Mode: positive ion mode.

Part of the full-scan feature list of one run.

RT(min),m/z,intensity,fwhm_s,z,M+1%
14.09,818.620,5.1e0,5,-,-
14.10,113.015,3.8e1,38,-,-
14.10,495.176,2.0e1,2,-,-
14.10,223.065,1.5e1,4,-,-
14.10,183.964,1.2e1,3,-,-
14.10,101.009,1.1e1,10,-,-
14.10,564.541,4.8e0,3,-,-
14.10,117.962,1.3e1,6,-,-
14.10,487.112,1.1e1,6,-,-
14.11,224.993,1.0e1,4,-,-
14.12,466.436,1.3e1,5,-,-
14.12,760.549,8.1e0,5,-,-
14.12,182.186,7.7e0,4,-,-
14.13,101.071,2.0e1,13,-,-
14.13,142.990,1.5e1,4,-,-
14.13,423.374,7.1e0,7,-,-
14.13,112.960,5.1e0,5,-,-
14.14,746.550,1.6e1,7,-,-
14.14,178.992,7.1e0,4,-,-
14.15,101.507,1.2e1,13,-,-
14.15,124.962,5.1e0,4,-,-
14.16,154.967,1.1e1,4,-,-
14.16,354.938,6.1e0,5,-,-
14.16,100.013,2.1e1,13,-,-
14.17,158.960,1.8e1,5,-,-
14.17,113.968,1.4e1,6,-,-
14.18,335.151,3.6e1,3,-,-
14.18,186.978,3.6e1,9,-,-
14.18,250.868,7.1e0,4,-,-
14.18,674.646,6.1e0,4,-,-
14.18,562.520,6.1e0,4,-,-
14.19,115.967,3.5e1,16,-,-
14.19,142.994,2.2e1,6,-,-
14.19,117.959,1.6e1,8,-,-
14.19,114.019,1.5e1,4,-,-
14.19,156.990,1.5e1,6,-,-
14.19,149.019,8.1e0,4,-,-
14.19,178.988,7.1e0,3,-,-
14.19,146.978,6.6e0,4,-,-
14.20,241.881,1.7e1,4,-,-
14.20,579.552,6.1e0,3,-,-
14.21,145.955,3.0e1,9,-,-
14.21,284.910,1.9e1,4,-,-
14.21,408.362,1.0e1,9,-,-
14.21,592.594,1.0e1,3,-,-
14.21,663.455,9.1e0,5,-,-
14.21,110.977,8.1e0,4,-,-
14.21,102.090,1.0e1,3,-,-
14.21,661.196,9.1e0,4,-,-
14.21,291.892,8.9e0,4,-,-
14.22,182.193,1.2e1,4,-,-
14.22,422.369,1.0e1,6,-,-
14.23,223.987,2.8e1,17,-,-
14.23,241.885,1.6e1,2,-,-
14.23,246.885,8.1e0,4,-,-
14.23,490.430,7.1e0,4,-,-
14.24,182.963,3.7e1,14,-,-
14.24,101.511,1.2e1,4,-,-
14.24,728.477,9.1e0,4,-,-
14.24,622.614,8.1e0,3,-,-
14.25,531.406,4.2e1,4,-,-
14.25,154.982,1.2e1,3,-,-
14.26,113.964,1.8e1,8,-,-
14.26,594.590,1.2e1,5,-,-
14.26,619.429,1.0e1,3,-,-
14.26,101.964,9.1e0,5,-,-
14.27,532.388,1.6e1,6,-,-
14.27,124.965,6.1e0,7,-,-
14.27,582.596,6.1e0,4,-,-
14.27,140.994,4.4e1,8,-,-
14.27,606.592,7.1e0,5,-,-
14.27,126.970,6.1e0,5,-,-
14.27,417.234,6.1e0,5,-,-
14.29,494.812,8.1e0,5,-,-
14.30,245.887,2.6e1,8,-,-
14.30,711.453,1.4e1,4,-,-
14.30,138.970,9.9e0,2,-,-
14.31,101.008,1.0e1,11,-,-
14.31,293.891,9.9e0,3,-,-
14.31,183.963,9.1e0,10,-,-
14.31,630.567,8.6e0,5,-,-
14.32,384.192,1.1e1,2,-,-
14.33,633.406,1.5e1,5,-,-
14.33,538.528,9.1e0,6,-,-
14.34,112.519,3.5e1,5,-,-
14.34,478.462,7.1e0,3,-,-
14.36,156.992,1.5e1,3,-,-
14.36,140.958,1.0e1,4,-,-
14.37,638.655,7.1e0,5,-,-
14.37,178.997,6.1e0,5,-,-
14.38,636.631,8.5e0,4,-,-
14.38,245.880,2.3e1,4,-,-
14.38,101.069,2.1e1,7,-,-
14.38,620.602,1.0e1,3,-,-
14.38,501.356,6.1e0,5,-,-
14.39,145.953,2.4e1,8,-,-
14.39,101.505,1.5e1,6,-,-
14.39,554.569,9.1e0,4,-,-
14.40,147.952,7.1e0,2,-,-
14.41,114.014,1.2e1,7,-,-
14.41,101.006,1.1e1,5,-,-
14.41,672.626,6.1e0,3,-,-
14.42,142.989,1.9e1,4,-,-
14.42,536.494,1.0e1,4,-,-
14.42,167.981,8.1e0,4,-,-
14.42,531.469,5.8e0,4,-,-
14.43,187.985,9.1e0,10,-,-
14.43,138.982,1.3e1,4,-,-
14.43,568.572,9.1e0,5,-,-
14.43,128.956,8.2e0,4,-,-
14.43,313.227,5.1e0,5,-,-
14.44,113.966,1.1e1,7,-,-
14.44,619.421,7.1e0,5,-,-
14.46,494.471,1.2e1,6,-,-
14.47,223.986,3.0e1,8,-,-
14.47,284.907,2.4e1,3,-,-
14.47,520.481,9.0e0,5,-,-
14.48,223.992,3.1e1,17,-,-
14.48,606.594,1.3e1,9,-,-
14.48,424.372,1.1e1,5,-,-
14.48,149.023,1.0e1,6,-,-
14.48,154.989,5.8e0,5,-,-
14.48,716.164,5.6e0,10,-,-
14.49,524.522,6.1e0,3,-,-
14.50,110.019,1.9e1,7,-,-
14.50,165.989,1.8e1,11,-,-
14.50,101.509,1.0e1,3,-,-
14.51,522.494,8.6e0,5,-,-
14.51,146.981,8.1e0,5,-,-
14.52,636.608,8.1e0,4,-,-
14.52,114.016,7.1e0,5,-,-
14.53,526.436,9.3e0,5,-,-
14.53,664.664,6.1e0,6,-,-
14.54,158.960,1.5e1,4,-,-
14.54,100.958,1.1e1,6,-,-
14.54,686.121,1.0e1,4,-,-
14.54,291.889,5.1e0,5,-,-
14.54,156.992,1.3e1,10,-,-
14.55,140.995,4.8e1,13,-,-
14.55,241.889,2.3e1,3,-,-
14.55,532.463,1.3e1,4,-,-
14.55,484.491,9.2e0,5,-,-
14.56,144.991,1.5e1,4,-,-
14.56,516.436,5.1e0,5,-,-
14.57,504.453,1.0e1,7,-,-
14.57,560.524,8.1e0,6,-,-
14.58,537.189,1.9e1,5,-,-
14.58,634.628,1.1e1,9,-,-
14.59,580.578,1.4e1,9,-,-
14.59,618.576,1.1e1,4,-,-
14.59,313.900,1.0e1,5,-,-
14.60,284.907,2.9e1,10,-,-
14.60,144.982,1.2e1,5,-,-
14.60,478.454,5.1e0,3,-,-
14.60,338.338,1.8e1,4,-,-
14.60,636.624,1.6e1,4,-,-
14.60,570.443,1.1e1,5,-,-
14.60,508.486,8.3e0,4,-,-
14.61,182.188,1.0e1,4,-,-
14.62,483.262,3.7e1,3,-,-
14.62,142.986,1.7e1,3,-,-
14.62,470.463,9.7e0,4,-,-
14.62,128.956,7.1e0,4,-,-
14.63,506.251,2.6e1,9,-,-
14.63,534.495,1.3e1,3,-,-
14.65,537.182,1.6e1,6,-,-
14.65,687.094,1.1e1,5,-,-
14.65,538.533,9.1e0,5,-,-
14.65,649.650,5.1e0,5,-,-
14.65,592.587,1.3e1,5,-,-
14.65,527.538,8.1e0,6,-,-
14.66,540.536,1.7e1,4,-,-
14.66,526.523,1.2e1,3,-,-
14.66,511.220,9.1e0,3,-,-
14.67,541.181,4.5e1,8,-,-
14.67,165.989,1.8e1,4,-,-
14.68,271.092,4.2e1,9,-,-
14.68,483.269,3.4e1,5,-,-
14.68,508.475,1.7e1,6,-,-
14.68,102.129,1.2e1,7,-,-
14.68,542.175,1.2e1,5,-,-
14.68,113.963,9.6e0,7,-,-
14.68,100.956,7.2e0,5,-,-
14.69,112.088,9.1e0,3,-,-
14.70,540.189,3.9e1,5,-,-
14.70,576.536,1.6e1,8,-,-
14.70,562.514,1.4e1,4,-,-
14.70,546.480,1.2e1,5,-,-
14.71,541.191,3.6e1,6,-,-
14.71,596.625,1.2e1,6,-,-
14.71,533.477,1.1e1,4,-,-
14.71,602.551,1.1e1,8,-,-
14.71,498.486,1.1e1,4,-,-
14.71,644.610,1.0e1,4,-,-
14.71,156.996,9.1e0,4,-,-
14.71,518.473,9.1e0,4,-,-
14.71,399.293,9.1e0,4,-,-
14.71,575.521,5.5e0,6,-,-
14.71,660.633,1.0e1,3,-,-
14.71,493.448,8.1e0,4,-,-
